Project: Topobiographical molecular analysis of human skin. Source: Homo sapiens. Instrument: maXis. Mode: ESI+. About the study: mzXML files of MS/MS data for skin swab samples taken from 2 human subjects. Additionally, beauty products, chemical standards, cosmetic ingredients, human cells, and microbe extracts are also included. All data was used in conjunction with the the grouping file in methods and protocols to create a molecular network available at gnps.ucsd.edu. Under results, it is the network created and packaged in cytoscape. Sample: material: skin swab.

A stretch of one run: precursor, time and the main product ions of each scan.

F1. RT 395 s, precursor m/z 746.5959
dominant [> 20 %]:
729.533	483.369	484.371	727.499	731.535	221.134	315.302	365.140
intermediate [5–20 %]:
125.094	261.830

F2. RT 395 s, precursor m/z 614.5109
dominant [> 20 %]:
597.459	177.110	221.130	419.262	395.212
intermediate [5–20 %]:
117.087	271.266	331.234	343.268	598.457

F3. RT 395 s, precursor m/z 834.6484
dominant [> 20 %]:
133.086	817.584	818.557	87.045	236.989	299.933	431.939	563.969	598.464	783.843

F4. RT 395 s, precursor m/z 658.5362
dominant [> 20 %]:
641.486	642.491	154.086	482.385	365.132	223.161	656.496	144.106	267.224	117.066

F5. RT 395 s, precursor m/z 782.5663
dominant [> 20 %]:
778.568	337.106	201.018	483.152	195.084	585.510	280.192	311.141	486.225	778.996

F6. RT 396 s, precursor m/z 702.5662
dominant [> 20 %]:
685.507	221.141	365.138	687.520	686.510	271.264	265.160
intermediate [5–20 %]:
397.238	163.076	227.236

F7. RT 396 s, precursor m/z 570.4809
dominant [> 20 %]:
553.428	371.225	221.138	554.437	472.276	133.085	315.292	353.244	509.415	262.129

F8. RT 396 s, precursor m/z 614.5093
dominant [> 20 %]:
597.457	415.258	221.139	337.107	612.468	185.134	582.862	131.069	169.060	438.230

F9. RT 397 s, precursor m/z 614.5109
dominant [> 20 %]:
597.455	598.463	177.115	265.162	309.186	337.096	415.251	381.346	455.338	193.051

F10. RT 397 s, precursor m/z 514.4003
dominant [> 20 %]:
505.863	512.419	414.764	506.362	506.868
intermediate [5–20 %]:
415.263	495.390	133.086	508.339	507.376

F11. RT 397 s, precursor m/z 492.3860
dominant [> 20 %]:
483.850	484.353	486.326	392.747
intermediate [5–20 %]:
395.231	475.334	133.089	439.351	484.854	486.840

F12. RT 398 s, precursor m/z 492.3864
dominant [> 20 %]:
483.852	484.350	486.324	392.746	486.827	395.731	489.310	177.113	133.085	393.258

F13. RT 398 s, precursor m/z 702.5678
dominant [> 20 %]:
685.510	687.517	686.505	371.228	353.218	365.131	596.244	441.263	100.081
intermediate [5–20 %]:
205.098

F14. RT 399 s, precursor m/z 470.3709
dominant [> 20 %]:
468.389	461.836	451.362	462.344	452.365
intermediate [5–20 %]:
462.842	464.811	362.225	133.088	373.718

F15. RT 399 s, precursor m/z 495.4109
dominant [> 20 %]:
133.085	177.111	327.200	221.136	265.167	384.232	199.122	243.150	134.087
intermediate [5–20 %]:
188.107

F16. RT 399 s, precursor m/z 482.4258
dominant [> 20 %]:
465.377	283.175	466.381	431.318	133.085	221.135
intermediate [5–20 %]:
315.289	284.177	117.092	271.262

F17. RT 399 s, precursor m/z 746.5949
dominant [> 20 %]:
133.086	177.112	729.529	649.446	221.140	113.137	146.089	730.538	210.148	743.434

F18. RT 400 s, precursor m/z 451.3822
dominant [> 20 %]:
133.086	177.111	283.173	351.198	257.248	301.276
intermediate [5–20 %]:
195.124	144.076	166.091	351.706

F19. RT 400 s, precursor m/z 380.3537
dominant [> 20 %]:
363.309	195.122	364.312
intermediate [5–20 %]:
133.085	213.223	257.248	177.111	366.322
minor [≤ 5 %]:
196.124	365.316

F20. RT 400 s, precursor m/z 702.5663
dominant [> 20 %]:
685.510	605.425	606.431	177.112	686.507	315.284	503.301	504.304	133.085	309.188

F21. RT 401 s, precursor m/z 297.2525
dominant [> 20 %]:
257.247	275.258	245.225	258.253	141.129	233.227
intermediate [5–20 %]:
165.128	139.111	103.076	159.143

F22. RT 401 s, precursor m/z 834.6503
dominant [> 20 %]:
817.591	397.240	265.162	355.100	737.501	148.110	177.115	178.114	207.139	221.137

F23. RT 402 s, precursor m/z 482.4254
dominant [> 20 %]:
465.377	283.173	466.381
intermediate [5–20 %]:
177.112	133.088	221.137	271.267	479.240	369.347	385.232

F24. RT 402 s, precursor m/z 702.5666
dominant [> 20 %]:
685.509	605.419	686.508	133.086	606.431
intermediate [5–20 %]:
117.089	503.304	283.182	365.125	311.253

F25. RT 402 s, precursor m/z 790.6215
dominant [> 20 %]:
773.562	693.474	774.568	315.286	694.484	177.116	133.084	221.139
intermediate [5–20 %]:
499.355	267.165

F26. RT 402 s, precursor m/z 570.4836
dominant [> 20 %]:
553.432	554.435	371.228
intermediate [5–20 %]:
183.208	315.290	133.084	177.112	555.437	271.262	568.943

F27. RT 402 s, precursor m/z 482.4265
dominant [> 20 %]:
465.378	283.177	466.377
intermediate [5–20 %]:
133.085	221.138	177.111	467.387	284.179	239.147	183.205

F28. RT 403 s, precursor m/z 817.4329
dominant [> 20 %]:
177.089	545.233	441.213	201.112	599.284	105.034	495.252	399.177	695.363	813.445

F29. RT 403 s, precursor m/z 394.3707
dominant [> 20 %]:
377.324	195.123	378.328	133.085
intermediate [5–20 %]:
197.125	312.260	177.110	311.255	151.099	359.260

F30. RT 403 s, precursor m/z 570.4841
dominant [> 20 %]:
553.431	371.228	554.432	133.087
intermediate [5–20 %]:
315.290	221.142	372.230	177.111	183.213	178.114

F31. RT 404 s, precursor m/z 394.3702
dominant [> 20 %]:
195.123	377.328	196.125
intermediate [5–20 %]:
133.084	325.199	378.331	183.211	311.259	177.112	312.258

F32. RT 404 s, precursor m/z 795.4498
dominant [> 20 %]:
791.590	177.092	792.600	601.322	377.195	413.189	577.299	273.174	378.206	201.109

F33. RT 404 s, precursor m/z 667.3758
dominant [> 20 %]:
365.135	325.200	664.470	663.464	366.140
intermediate [5–20 %]:
326.202	665.469	327.072	381.689	444.106

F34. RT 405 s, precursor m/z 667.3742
dominant [> 20 %]:
365.137	664.467	325.197	366.142	663.469
intermediate [5–20 %]:
665.469	326.205	367.206	243.097	428.270

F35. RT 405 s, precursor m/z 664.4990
dominant [> 20 %]:
365.137	325.199	383.136
intermediate [5–20 %]:
367.210	660.518	415.270	177.110	186.085	366.136	408.298

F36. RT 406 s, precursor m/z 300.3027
dominant [> 20 %]:
283.264	257.246	239.237	145.084	95.084	258.250	135.120
intermediate [5–20 %]:
219.210	123.082	210.930

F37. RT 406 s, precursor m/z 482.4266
dominant [> 20 %]:
465.379	283.174	177.111	466.382
intermediate [5–20 %]:
133.086	271.262	221.136	315.288	467.389	284.178

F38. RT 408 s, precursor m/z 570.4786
dominant [> 20 %]:
553.432	371.226	554.437	177.112
intermediate [5–20 %]:
221.138	265.167	372.231	315.289	133.085	309.181

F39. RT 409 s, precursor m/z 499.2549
dominant [> 20 %]:
177.091	105.034
intermediate [5–20 %]:
178.094	377.194
minor [≤ 5 %]:
123.044	417.332	445.335	427.324	259.003	497.306

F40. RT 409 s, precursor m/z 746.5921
dominant [> 20 %]:
729.535	730.537	547.328	133.090	221.137	355.281
intermediate [5–20 %]:
425.217	385.180	179.127	353.338

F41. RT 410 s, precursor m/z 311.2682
dominant [> 20 %]:
139.077	113.061	284.260	123.114	297.703	309.132	259.250	163.032

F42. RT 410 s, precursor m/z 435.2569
dominant [> 20 %]:
421.351	239.149	355.281	133.086
intermediate [5–20 %]:
183.208	417.337	177.111	356.284	271.256	151.095

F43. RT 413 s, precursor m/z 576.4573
dominant [> 20 %]:
413.378	414.383	395.365	396.365	133.105
intermediate [5–20 %]:
337.100	110.108	103.036	192.907	243.119

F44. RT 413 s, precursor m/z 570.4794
dominant [> 20 %]:
553.431	371.228	554.433	133.086	177.112
intermediate [5–20 %]:
372.235	183.212	221.138	271.263	161.118

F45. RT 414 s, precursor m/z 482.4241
dominant [> 20 %]:
283.174	465.379	466.381	284.178	133.086	177.113
intermediate [5–20 %]:
195.123	315.288	399.307	400.308

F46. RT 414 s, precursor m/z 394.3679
dominant [> 20 %]:
195.123	377.326
intermediate [5–20 %]:
133.086	196.126	151.095	378.331	177.112
minor [≤ 5 %]:
379.334	353.182	107.069

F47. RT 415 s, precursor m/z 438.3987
dominant [> 20 %]:
239.149	421.351	133.086	422.357
intermediate [5–20 %]:
240.151	195.120	271.262	183.211	177.112	378.332

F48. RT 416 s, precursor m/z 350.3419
dominant [> 20 %]:
151.097	333.302
intermediate [5–20 %]:
133.084	152.099	119.086
minor [≤ 5 %]:
335.306	271.259	183.212	107.070	127.149

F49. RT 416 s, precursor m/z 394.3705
dominant [> 20 %]:
195.123	377.325	177.113	378.328
intermediate [5–20 %]:
133.087	196.125	151.099	271.262
minor [≤ 5 %]:
113.135	379.333

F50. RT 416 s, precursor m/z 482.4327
dominant [> 20 %]:
465.378	283.175
intermediate [5–20 %]:
399.300	177.112	133.086	284.178	466.381	221.138	315.293	271.266

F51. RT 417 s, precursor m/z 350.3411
dominant [> 20 %]:
151.096	333.300
intermediate [5–20 %]:
152.102	133.086	183.210	334.300	183.054	236.136	335.301	128.149

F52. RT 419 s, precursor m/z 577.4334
dominant [> 20 %]:
397.346	398.348	575.415	303.181
intermediate [5–20 %]:
399.350	415.351	495.372	119.086	253.194	197.130

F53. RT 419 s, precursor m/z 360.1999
dominant [> 20 %]:
163.075	105.034
intermediate [5–20 %]:
164.080	251.051	123.047	226.066	106.047	257.164	165.079	273.178

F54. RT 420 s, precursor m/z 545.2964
dominant [> 20 %]:
142.938	465.322	466.410	441.317	525.392	199.126	425.328	505.491	188.108	121.029

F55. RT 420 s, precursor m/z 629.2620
dominant [> 20 %]:
105.033	163.077	131.083	232.132	261.105	222.119	402.282	331.879	485.668	133.101

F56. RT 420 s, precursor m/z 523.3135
dominant [> 20 %]:
443.333	509.406	444.339
intermediate [5–20 %]:
327.204	445.338	521.208	271.261	133.085	150.059	423.352

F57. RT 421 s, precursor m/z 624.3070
dominant [> 20 %]:
163.075	105.033	369.135
intermediate [5–20 %]:
164.078	221.118	622.027	587.412	427.171	428.174	429.371

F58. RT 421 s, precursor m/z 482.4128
dominant [> 20 %]:
465.378	466.382	283.176	133.085	482.406
intermediate [5–20 %]:
177.111	315.295	271.265	421.354	284.174

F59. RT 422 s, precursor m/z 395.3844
dominant [> 20 %]:
195.122	377.326	177.110	378.329	105.071	133.085
intermediate [5–20 %]:
119.082	131.084	151.095	161.132

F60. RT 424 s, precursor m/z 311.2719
dominant [> 20 %]:
171.137	112.084	217.166	234.928	276.272	125.100	225.063	308.677	137.098	163.924

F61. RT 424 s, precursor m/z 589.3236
dominant [> 20 %]:
578.912	587.427	579.408	581.394	483.283	133.086	337.105	243.151	329.299	472.289

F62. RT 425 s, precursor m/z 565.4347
dominant [> 20 %]:
556.900	557.399	487.363	483.405	133.086
intermediate [5–20 %]:
559.372	563.363	558.397	557.900	177.112

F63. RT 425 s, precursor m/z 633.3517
dominant [> 20 %]:
513.373	514.376	239.087	553.371	530.370	363.220	615.564	442.315	529.372	237.212

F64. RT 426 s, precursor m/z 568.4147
dominant [> 20 %]:
565.417	565.914	566.412	557.402	487.359	125.131	557.896	566.905
intermediate [5–20 %]:
328.270	458.317

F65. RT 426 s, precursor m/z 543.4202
dominant [> 20 %]:
534.879	535.386	133.083	124.082	350.276	436.773	535.881	465.379	498.482	177.111

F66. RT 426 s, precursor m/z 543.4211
dominant [> 20 %]:
534.883	535.388	537.363	537.861	144.076	177.116
intermediate [5–20 %]:
133.086	519.010	535.884	514.507

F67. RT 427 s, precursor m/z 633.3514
dominant [> 20 %]:
513.375	514.380	553.433	142.939	630.457	239.087	553.360	405.099	554.463	593.310

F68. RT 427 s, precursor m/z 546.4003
dominant [> 20 %]:
543.901	543.399	534.882	544.396	535.382	537.364
intermediate [5–20 %]:
537.858	133.085	543.334	177.107

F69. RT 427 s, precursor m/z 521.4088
dominant [> 20 %]:
512.873	133.086	513.375	515.349	513.875	221.137	504.365
intermediate [5–20 %]:
414.759	441.328	515.848

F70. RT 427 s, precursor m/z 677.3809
dominant [> 20 %]:
557.403	558.408	365.137	312.292	337.108	508.374	160.120
intermediate [5–20 %]:
284.113	627.958	107.086

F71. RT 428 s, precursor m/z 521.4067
dominant [> 20 %]:
512.873	513.371	513.878	515.348
intermediate [5–20 %]:
133.089	177.109	515.851	406.244	221.133	393.794

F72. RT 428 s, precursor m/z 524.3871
dominant [> 20 %]:
521.387	521.886	513.373	512.868	515.349	133.085	513.882	515.852
intermediate [5–20 %]:
417.237	522.389

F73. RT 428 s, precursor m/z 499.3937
dominant [> 20 %]:
490.859	491.359	493.336	491.859
intermediate [5–20 %]:
102.068	133.085	384.233	329.307	392.752	491.121

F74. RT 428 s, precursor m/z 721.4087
dominant [> 20 %]:
601.425	602.435	620.450	621.440	239.081	265.100	529.368	717.485	128.109	237.068

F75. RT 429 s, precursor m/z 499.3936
dominant [> 20 %]:
490.856	491.360	493.335	491.861
intermediate [5–20 %]:
493.839	492.363	133.087	392.749	384.232	494.338

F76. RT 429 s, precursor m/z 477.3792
dominant [> 20 %]:
468.843	469.344	471.324	133.084	469.846	471.826
intermediate [5–20 %]:
221.141	370.734	472.323	277.143

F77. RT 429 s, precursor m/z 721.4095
dominant [> 20 %]:
601.426	621.444	602.429	619.419	239.086	133.089	641.487	620.451	348.993	707.484

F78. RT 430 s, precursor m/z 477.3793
dominant [> 20 %]:
468.846	469.348	471.323
intermediate [5–20 %]:
133.086	471.824	469.847	221.136	373.210	243.151	362.223

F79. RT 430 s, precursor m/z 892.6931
dominant [> 20 %]:
795.544	875.639	133.087	791.586	796.542	797.565	221.119	330.204	397.252	265.160

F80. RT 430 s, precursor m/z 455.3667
dominant [> 20 %]:
446.831	447.336	449.308	340.212	449.810
intermediate [5–20 %]:
438.321	447.834	450.312	133.087	245.229

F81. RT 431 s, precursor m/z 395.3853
dominant [> 20 %]:
145.102	159.117	133.102	105.069	173.133	147.115	121.104	161.133	117.070	160.120

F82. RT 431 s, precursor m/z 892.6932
dominant [> 20 %]:
795.545	457.331	876.633	796.552	875.622	177.120	285.179	797.545	133.087	395.224

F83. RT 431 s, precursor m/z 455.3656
dominant [> 20 %]:
446.833	449.311	447.332	449.814	438.321	351.201	133.086
intermediate [5–20 %]:
348.721	265.170	340.215

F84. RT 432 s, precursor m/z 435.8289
dominant [> 20 %]:
427.297	417.333	424.817	427.798	399.324	133.086	354.150	109.101	425.828	329.187

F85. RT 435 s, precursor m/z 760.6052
dominant [> 20 %]:
743.543	744.556	177.107	285.275	354.224	134.086	529.331	199.137	503.292	758.435

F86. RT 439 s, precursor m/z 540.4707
dominant [> 20 %]:
523.420	524.424	327.201	329.302
intermediate [5–20 %]:
265.164	525.417	133.086	239.152	182.093	177.114

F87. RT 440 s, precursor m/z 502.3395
dominant [> 20 %]:
141.115	142.116	112.086	459.318	253.222
intermediate [5–20 %]:
239.241	211.213	98.074	231.209	260.975

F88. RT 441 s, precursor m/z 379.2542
dominant [> 20 %]:
250.086
intermediate [5–20 %]:
232.077	204.080	251.095	105.032	334.159	205.082	337.160	155.185	182.094

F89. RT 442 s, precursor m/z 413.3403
dominant [> 20 %]:
395.368	201.165	373.261	396.383	159.121	199.149	157.106	304.028	109.096	177.089

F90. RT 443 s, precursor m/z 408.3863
dominant [> 20 %]:
391.342	195.122	392.344
intermediate [5–20 %]:
133.087	151.097	196.124	177.111	347.320
minor [≤ 5 %]:
111.115	241.255

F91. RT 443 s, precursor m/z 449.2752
dominant [> 20 %]:
435.370	239.149	369.300
intermediate [5–20 %]:
285.279	133.087	436.370	177.110	419.351	195.120	370.300

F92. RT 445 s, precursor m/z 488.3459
dominant [> 20 %]:
391.342	392.343
intermediate [5–20 %]:
195.123	408.368	393.347	329.204	365.132	196.127
minor [≤ 5 %]:
199.126	289.175

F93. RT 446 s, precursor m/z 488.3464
dominant [> 20 %]:
391.342	392.345
intermediate [5–20 %]:
195.126	408.370	445.176	133.086	409.160	413.327
minor [≤ 5 %]:
199.131	220.115

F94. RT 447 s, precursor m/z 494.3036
dominant [> 20 %]:
413.322	414.330
intermediate [5–20 %]:
445.173	479.390	119.086	329.193	411.143	451.204	476.393	146.027

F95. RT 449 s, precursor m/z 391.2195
dominant [> 20 %]:
251.047
intermediate [5–20 %]:
295.261	149.025	95.048	252.049	389.398	388.393	253.054	388.337	296.264

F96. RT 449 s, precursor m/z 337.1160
dominant [> 20 %]:
149.021	296.295	282.253	335.208

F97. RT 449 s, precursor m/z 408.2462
dominant [> 20 %]:
251.047	252.048
intermediate [5–20 %]:
269.054	175.015	261.213	392.306	406.323	152.061	254.087	387.828

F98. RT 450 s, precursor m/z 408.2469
dominant [> 20 %]:
251.048
intermediate [5–20 %]:
252.050	255.207	168.053	215.030	247.247	91.052	148.963	345.168	175.013

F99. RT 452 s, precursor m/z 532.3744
dominant [> 20 %]:
435.368	309.279	452.396	436.369
intermediate [5–20 %]:
310.286	133.084	177.114	239.149	453.393	141.113

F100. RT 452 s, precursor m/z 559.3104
dominant [> 20 %]:
309.279	199.123	209.115	480.432	255.121	165.051	184.885	391.261	440.222	531.378

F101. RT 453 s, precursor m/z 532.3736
dominant [> 20 %]:
435.368	452.396	436.375	133.086
intermediate [5–20 %]:
437.376	309.277	239.148	141.115	457.372	453.400

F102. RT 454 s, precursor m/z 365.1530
dominant [> 20 %]:
225.164	194.967	105.034	151.093	253.108	357.190	109.103	164.077	243.096

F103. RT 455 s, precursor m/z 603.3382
dominant [> 20 %]:
524.465	483.377	601.375	450.316	455.334	163.113	584.486	372.773	270.712	177.134

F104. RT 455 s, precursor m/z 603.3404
dominant [> 20 %]:
483.369	365.129	240.093	347.251	177.113	239.088	142.939	255.235	343.213	391.281

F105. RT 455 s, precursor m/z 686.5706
dominant [> 20 %]:
669.515	133.087	670.517	680.980	589.432	186.131	266.168	568.857	131.074	353.218

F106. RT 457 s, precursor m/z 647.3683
dominant [> 20 %]:
527.393	528.397	265.096	637.451	347.256	239.086	636.960	639.925	516.823	529.388

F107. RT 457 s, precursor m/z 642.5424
dominant [> 20 %]:
625.487	527.390	636.953	637.453	561.384	133.087	177.113	543.382	626.489	469.342

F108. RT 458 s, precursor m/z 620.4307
dominant [> 20 %]:
540.446	523.418	545.402
intermediate [5–20 %]:
541.449	524.417	614.951	542.453	177.111
minor [≤ 5 %]:
397.239	155.099

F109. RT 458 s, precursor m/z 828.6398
dominant [> 20 %]:
309.277	310.282
intermediate [5–20 %]:
811.581	109.103	231.193	596.337	812.589	227.127	157.103	265.166

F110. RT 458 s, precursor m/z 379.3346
dominant [> 20 %]:
361.327	228.199	201.166	142.080	195.128	307.249	321.322	359.301	169.054	175.150

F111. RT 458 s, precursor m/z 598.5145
dominant [> 20 %]:
581.458	582.468
intermediate [5–20 %]:
301.212	299.292	343.316	300.297	133.085	371.228	221.138	583.474

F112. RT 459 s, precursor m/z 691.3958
dominant [> 20 %]:
571.417	239.085	591.433	572.422
intermediate [5–20 %]:
287.146	590.424	243.117	589.424	309.129	283.117

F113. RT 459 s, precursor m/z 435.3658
dominant [> 20 %]:
399.326	417.339	381.318	400.330	353.320	371.332	433.335	372.331	418.338	331.177

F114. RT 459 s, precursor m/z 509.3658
dominant [> 20 %]:
239.237	507.359	506.359	283.175	275.256	463.177	493.407	257.247	449.795	181.080

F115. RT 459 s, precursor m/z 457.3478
dominant [> 20 %]:
455.337	441.363	315.157	137.133	455.280	155.108	133.087	198.229	305.249	311.288

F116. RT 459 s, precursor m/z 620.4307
dominant [> 20 %]:
540.445	523.419	541.444	545.402	615.437
intermediate [5–20 %]:
221.136	177.113	570.367	614.936	357.336

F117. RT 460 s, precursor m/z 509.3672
dominant [> 20 %]:
493.408	239.237	507.360	283.174	494.415	449.785	465.371	133.087	109.100	507.325

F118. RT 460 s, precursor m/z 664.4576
dominant [> 20 %]:
584.473	585.473	589.431
intermediate [5–20 %]:
567.443	568.454	569.460	662.479	662.443	586.477	422.337
